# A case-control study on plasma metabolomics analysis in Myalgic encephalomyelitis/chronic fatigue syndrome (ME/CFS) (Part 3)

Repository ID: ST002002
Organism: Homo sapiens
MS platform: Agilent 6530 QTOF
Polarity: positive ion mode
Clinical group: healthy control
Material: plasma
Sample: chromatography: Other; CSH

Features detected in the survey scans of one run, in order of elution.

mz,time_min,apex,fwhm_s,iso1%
698.491,4.72,2.5e3,3,-
888.401,4.72,2.4e3,3,-
540.497,4.73,5.6e3,3,-
205.191,4.73,3.7e3,6,-
533.906,4.73,3.5e3,9,-
480.391,4.73,2.9e3,18,-
728.594,4.73,2.8e3,3,-
936.491,4.73,2.4e3,3,-
1205.386,4.74,3.5e3,5,82
214.091,4.74,2.9e3,6,-
1077.841,4.74,2.8e3,3,-
153.134,4.74,2.8e3,3,-
1538.109,4.74,2.8e3,4,73
545.928,4.74,2.5e3,23,-
761.630,4.74,2.5e3,3,-
1485.131,4.75,1.2e4,4,97
841.472,4.75,4.5e3,5,-
1532.019,4.75,3.7e3,2,-
750.553,4.75,3.1e3,24,-
759.566,4.75,2.7e3,21,-
835.588,4.75,2.6e3,4,-
1106.815,4.75,2.5e3,3,-
1527.110,4.75,2.5e3,3,-
1483.106,4.75,2.3e3,3,-
514.503,4.75,2.3e3,5,-
727.562,4.76,1.1e4,6,-
1459.116,4.76,8.3e3,3,71
1428.119,4.76,8.1e3,4,90
1470.107,4.76,6.0e3,4,98
767.548,4.76,4.7e3,6,-
239.146,4.76,3.5e3,4,-
843.473,4.76,3.5e3,4,-
592.952,4.76,3.1e3,10,-
380.279,4.76,1.1e4,20,-
726.057,4.76,4.4e3,4,-
1017.835,4.76,3.7e3,7,96
1077.334,4.76,3.4e3,4,-
705.909,4.76,3.0e3,6,-
754.533,4.76,2.8e3,4,-
246.243,4.76,2.5e3,12,-
1536.118,4.76,2.5e3,3,-
350.259,4.77,4.2e3,5,-
283.262,4.78,2.7e3,6,-
343.285,4.79,9.5e3,5,-
1573.111,4.79,7.0e3,2,83
1409.142,4.79,7.0e3,5,37
1531.105,4.79,6.6e3,2,72
1562.108,4.79,5.9e3,4,79
1587.132,4.79,2.8e3,3,-
246.237,4.79,2.5e3,4,-
777.052,4.79,2.5e3,2,-
884.598,4.80,5.3e3,4,-
1634.086,4.80,5.2e3,2,116
1676.095,4.80,3.1e3,4,111
1637.025,4.80,2.9e3,3,-
685.551,4.80,2.8e3,5,-
1128.330,4.80,2.6e3,2,106
520.884,4.81,8.1e3,10,-
533.900,4.81,4.8e3,7,-
1570.114,4.81,4.0e3,4,103
741.535,4.81,4.0e3,5,-
508.865,4.81,3.8e3,11,-
822.600,4.81,3.6e3,5,70
835.566,4.81,3.3e3,3,-
1600.114,4.81,2.7e3,5,96
1693.121,4.81,8.7e3,4,111
767.562,4.81,6.2e3,4,-
944.466,4.81,2.4e3,7,-
816.588,4.82,3.0e3,12,-
946.467,4.82,2.7e3,5,-
945.476,4.82,2.4e3,4,-
162.119,4.82,2.4e3,4,-
1513.114,4.83,1.0e4,5,60
933.431,4.83,7.4e3,3,61
912.527,4.83,5.5e3,6,-
614.408,4.83,4.6e3,15,-
989.447,4.83,3.1e3,5,-
219.206,4.83,3.1e3,11,-
518.885,4.83,2.9e3,16,-
850.598,4.83,2.4e3,5,-
1535.143,4.84,7.7e3,4,110
1120.831,4.84,3.7e3,5,88
383.325,4.84,2.9e3,8,-
820.584,4.84,2.8e3,6,-
1638.139,4.85,4.0e3,2,101
829.044,4.85,2.7e3,2,-
716.566,4.86,1.2e4,4,48
300.146,4.86,7.1e3,44,-
404.386,4.86,6.9e3,4,-
386.377,4.86,6.3e3,5,-
630.542,4.86,5.8e3,5,-
352.250,4.86,3.3e3,2,-
323.198,4.86,3.1e3,3,-
797.567,4.86,2.8e3,4,-
798.560,4.86,2.8e3,3,-
196.865,4.86,2.4e3,3,-
661.527,4.86,1.0e4,4,42
738.549,4.86,6.2e3,4,40
698.553,4.86,5.5e3,5,-
300.284,4.86,5.1e3,4,-
912.417,4.86,4.6e3,3,-
854.555,4.86,4.3e3,2,-
387.370,4.86,4.1e3,6,-
426.208,4.86,3.2e3,3,-
405.392,4.86,3.1e3,3,-
427.377,4.86,2.8e3,8,-
1538.142,4.86,2.7e3,9,78
831.431,4.86,2.4e3,3,-
125.987,4.86,2.4e3,14,-
653.550,4.87,7.2e3,5,63
381.296,4.87,3.9e3,3,-
741.547,4.87,3.1e3,5,-
715.573,4.87,2.6e3,4,-
242.230,4.87,2.4e3,4,-
138.906,4.87,2.4e3,6,-
930.591,4.87,2.4e3,2,-
858.597,4.88,8.6e3,4,71
464.383,4.88,4.3e3,9,-
836.574,4.88,3.6e3,5,-
338.093,4.88,3.3e3,5,-
914.580,4.88,2.9e3,3,-
250.989,4.88,2.4e3,3,-
479.392,4.89,1.2e4,28,-
880.588,4.89,1.1e4,2,42
755.601,4.89,9.9e3,11,-
854.457,4.89,8.7e3,4,66
885.547,4.89,8.7e3,4,-
240.227,4.89,6.9e3,7,-
338.338,4.89,4.0e3,6,-
359.314,4.89,2.4e3,4,-
256.822,4.89,2.3e3,4,-
416.362,4.90,1.0e4,3,-
417.369,4.90,5.9e3,4,-
429.371,4.90,5.6e3,7,-
493.407,4.90,4.4e3,21,-
205.189,4.90,4.1e3,11,-
230.143,4.90,3.9e3,6,-
826.599,4.90,3.7e3,4,-
300.288,4.91,6.1e3,144,-
197.176,4.91,5.4e3,11,-
413.268,4.91,5.3e3,8,-
267.253,4.91,4.1e3,3,-
907.436,4.92,5.6e3,3,-
910.438,4.92,2.5e3,2,-
765.541,4.93,5.9e3,2,-
1284.374,4.93,4.4e3,5,87
776.573,4.93,3.8e3,3,-
1096.827,4.93,3.7e3,3,77
435.321,4.93,3.5e3,6,-
544.924,4.93,2.5e3,7,-
548.924,4.94,3.4e3,15,-
464.377,4.94,3.2e3,8,-
1688.998,4.95,1.1e4,5,92
754.545,4.95,5.8e3,6,-
1553.123,4.95,5.2e3,5,71
1511.145,4.95,4.6e3,5,101
899.660,4.95,4.5e3,6,-
521.889,4.95,3.0e3,13,-
921.473,4.95,2.7e3,7,-
1614.135,4.96,1.0e4,6,87
1537.129,4.96,3.0e3,7,-
1226.307,4.96,3.0e3,2,-
1579.106,4.96,2.9e3,3,-
791.252,4.96,2.6e3,3,-
429.374,4.96,2.5e3,6,-
308.208,4.96,2.4e3,4,-
1575.611,4.96,7.1e3,4,138
1546.085,4.96,4.2e3,4,97
922.470,4.96,3.6e3,5,-
1253.279,4.96,2.5e3,3,112
1574.141,4.97,5.1e3,6,147
1644.068,4.97,5.0e3,3,114
206.088,4.97,3.4e3,5,-
900.664,4.97,2.7e3,5,-
805.052,4.98,1.1e4,5,-
1195.327,4.98,8.5e3,4,162
722.514,4.98,8.4e3,2,49
864.514,4.98,8.2e3,5,-
1487.145,4.98,7.9e3,5,107
1586.616,4.98,5.3e3,3,82
138.126,4.98,4.4e3,21,-
1694.007,4.98,4.1e3,7,44
350.258,4.98,3.9e3,3,-
920.466,4.98,3.8e3,6,-
1304.438,4.98,3.6e3,5,85
1224.307,4.98,3.1e3,3,139
1570.133,4.98,2.8e3,4,-
1600.132,4.98,2.8e3,4,71
794.063,4.98,2.5e3,5,-
1577.616,4.98,2.4e3,6,-
1612.121,4.99,6.4e3,4,130
338.340,4.99,3.2e3,3,-
846.540,4.99,2.6e3,5,-
777.573,4.99,2.6e3,4,-
872.529,4.99,2.5e3,5,-
1654.111,5.00,7.9e3,3,99
888.529,5.00,5.3e3,6,77
727.573,5.00,4.5e3,5,70
1208.334,5.00,2.9e3,3,137
512.497,5.00,2.9e3,6,-
742.580,5.00,2.7e3,3,-
166.099,5.00,2.4e3,5,-
383.323,5.00,2.3e3,5,-
812.587,5.01,5.6e3,5,-
1602.130,5.01,4.4e3,3,61
267.254,5.01,3.4e3,5,-
802.594,5.01,5.8e3,4,58
734.565,5.01,4.5e3,3,-
206.091,5.01,4.3e3,3,-
1572.128,5.01,3.8e3,2,-
239.143,5.01,2.9e3,4,-
700.569,5.02,6.6e3,4,47
1665.002,5.02,5.7e3,2,96
806.060,5.02,3.8e3,4,-
1184.336,5.02,3.8e3,5,119
1551.605,5.02,3.3e3,5,114
269.250,5.02,2.5e3,4,-
818.612,5.03,5.4e3,7,42
1463.144,5.03,4.8e3,3,89
1171.327,5.03,4.4e3,3,175
1490.115,5.03,3.9e3,4,95
1480.104,5.03,2.4e3,4,77
754.568,5.04,5.9e3,3,-
1550.615,5.04,3.4e3,3,159
777.544,5.05,3.2e3,4,-
1584.112,5.05,3.2e3,5,-
136.061,5.05,2.6e3,3,-
1188.807,5.06,5.6e3,5,112
1568.593,5.06,4.2e3,5,-
748.529,5.06,3.9e3,7,-
1527.120,5.06,3.7e3,6,-
1217.278,5.06,2.8e3,4,-
1185.827,5.06,2.6e3,5,-
629.549,5.06,1.2e4,4,52
1642.998,5.06,9.7e3,7,71
1548.126,5.06,7.5e3,5,93
769.567,5.06,7.5e3,5,90
889.581,5.06,5.5e3,4,-
797.544,5.06,4.7e3,3,-
1647.120,5.06,4.5e3,4,77
1281.438,5.06,3.5e3,5,46
778.570,5.06,3.1e3,7,-
494.568,5.06,3.1e3,7,-
771.566,5.06,2.8e3,5,-
1555.106,5.06,2.5e3,4,-
875.661,5.07,3.8e3,8,-
1507.107,5.07,2.4e3,3,-
272.257,5.08,3.3e3,3,-
151.097,5.08,2.8e3,12,-
739.571,5.09,8.9e3,6,-
1527.612,5.09,7.3e3,5,122
1596.073,5.09,7.0e3,6,103
1280.436,5.09,4.5e3,6,-
778.040,5.09,3.8e3,4,-
508.864,5.09,3.6e3,10,-
848.536,5.09,3.3e3,4,53
1217.788,5.09,2.9e3,4,123
794.572,5.09,2.8e3,3,-
1497.132,5.09,2.6e3,4,-
1640.996,5.10,9.0e3,7,89
1498.105,5.10,5.5e3,3,76
836.597,5.10,4.3e3,6,-
1530.095,5.10,2.3e3,2,-
370.365,5.10,5.2e3,4,-
1645.004,5.10,4.8e3,7,-
1579.145,5.10,4.3e3,5,-
1173.339,5.10,2.6e3,4,-
898.464,5.10,2.5e3,3,-
742.565,5.10,2.5e3,5,-
740.529,5.11,1.1e4,4,57
1607.112,5.11,7.9e3,3,51
1172.835,5.11,3.9e3,3,-
764.563,5.11,3.3e3,7,-
896.471,5.11,3.2e3,9,-
876.653,5.11,2.7e3,5,-
464.376,5.11,2.6e3,2,-
236.165,5.12,4.2e3,5,-
548.926,5.12,3.1e3,8,-
551.924,5.12,3.1e3,3,-
1501.160,5.12,3.0e3,4,105
535.912,5.12,2.8e3,3,-
924.267,5.13,7.9e3,4,87
1669.009,5.13,4.6e3,2,54
700.234,5.13,2.9e3,5,-
1670.034,5.13,2.8e3,6,-
690.541,5.13,2.8e3,2,-
381.286,5.13,2.6e3,4,-
300.148,5.14,6.4e3,7,-
1260.374,5.14,3.7e3,5,59
1072.829,5.14,3.5e3,5,68
1263.379,5.14,2.5e3,5,-
694.497,5.15,5.3e3,4,-
731.600,5.15,5.2e3,11,-
695.496,5.15,3.9e3,3,-
242.121,5.15,3.6e3,13,-
352.252,5.15,2.6e3,5,-
1692.029,5.15,2.4e3,9,-
673.543,5.15,6.5e3,4,50
228.206,5.15,4.9e3,7,-
165.110,5.15,4.1e3,17,-
413.263,5.15,3.6e3,5,-
592.949,5.15,3.4e3,17,-
550.414,5.15,2.7e3,3,-
152.048,5.15,2.6e3,6,-
219.205,5.15,2.5e3,4,-
197.176,5.16,6.4e3,15,-
867.638,5.16,3.6e3,7,-
230.139,5.17,5.2e3,10,-
166.101,5.17,2.5e3,7,-
178.121,5.18,4.4e3,41,-
200.073,5.18,3.5e3,6,-
535.907,5.18,3.1e3,7,-
242.228,5.18,2.6e3,4,-
188.055,5.19,7.8e3,29,-
888.535,5.19,5.2e3,3,-
1600.155,5.19,2.6e3,8,101
199.174,5.19,2.5e3,5,-
445.367,5.20,9.6e3,5,42
194.119,5.20,8.7e3,8,-
886.580,5.20,8.6e3,5,62
1616.157,5.20,8.4e3,5,78
352.247,5.20,4.6e3,11,-
228.109,5.20,3.8e3,7,-
548.922,5.20,3.2e3,38,-
1605.158,5.20,2.7e3,5,-
544.923,5.20,2.5e3,26,-
1574.144,5.20,1.0e4,5,92
865.528,5.20,7.2e3,7,-
1524.130,5.20,5.4e3,5,109
692.558,5.20,4.7e3,5,-
890.538,5.20,4.1e3,11,-
799.597,5.20,3.4e3,11,-
381.283,5.20,2.9e3,4,-
1564.146,5.20,2.7e3,6,-
1504.136,5.20,2.6e3,8,77
982.442,5.20,2.5e3,7,-
195.122,5.21,6.4e3,65,-
1602.172,5.21,6.1e3,5,88
743.606,5.21,6.1e3,5,65
1614.128,5.21,4.4e3,4,98
924.012,5.21,3.3e3,27,-
923.478,5.21,3.2e3,13,-
634.498,5.21,2.4e3,4,-
819.068,5.21,2.4e3,3,-
1532.133,5.22,9.5e3,5,85
1694.029,5.22,6.7e3,5,-
303.307,5.22,5.7e3,38,-
824.618,5.22,4.6e3,4,-
1606.151,5.22,3.0e3,6,88
716.531,5.23,1.0e4,4,-
1632.130,5.23,6.8e3,4,92
1530.145,5.23,6.7e3,4,108
866.526,5.23,6.3e3,7,-
350.254,5.23,6.1e3,5,-
480.398,5.23,4.0e3,6,-
258.097,5.23,3.9e3,4,-
283.262,5.23,3.6e3,23,-
1656.125,5.23,2.6e3,5,-
764.579,5.23,2.4e3,5,-
1675.018,5.23,2.4e3,3,98
1590.140,5.24,6.4e3,5,-
789.565,5.24,6.2e3,6,-
517.482,5.24,3.8e3,6,37
1198.852,5.24,3.4e3,4,-
283.257,5.24,2.3e3,4,-
1695.025,5.25,6.7e3,6,73
255.234,5.25,6.1e3,50,-
912.599,5.25,5.1e3,6,65
535.911,5.25,3.6e3,24,-
1576.159,5.25,1.1e4,6,83
1693.027,5.25,6.6e3,6,-
807.060,5.25,5.4e3,7,-
1596.174,5.25,5.1e3,7,44
1098.844,5.25,3.5e3,8,81
166.098,5.25,3.3e3,5,-
924.486,5.25,3.3e3,7,-
891.540,5.25,3.2e3,11,47
1580.153,5.26,9.9e3,7,109
1556.152,5.26,8.1e3,5,95
775.565,5.26,5.0e3,4,-
533.903,5.26,4.0e3,29,-
922.482,5.26,4.0e3,11,-
1559.138,5.26,3.8e3,5,53
480.391,5.26,3.5e3,10,-
804.580,5.26,3.0e3,3,-
1286.392,5.27,4.3e3,10,82
552.433,5.27,3.9e3,8,57
151.097,5.27,3.6e3,15,-
1288.395,5.28,4.8e3,10,68
719.588,5.29,3.1e3,3,-
909.452,5.30,4.4e3,9,66
269.248,5.30,2.7e3,3,-
512.503,5.30,2.4e3,9,-
776.558,5.30,2.3e3,6,-
822.595,5.30,7.3e3,12,-
236.167,5.30,6.2e3,22,-
381.289,5.30,2.9e3,7,-
254.241,5.30,2.7e3,4,-
200.073,5.31,4.6e3,10,-
258.101,5.31,3.3e3,12,-
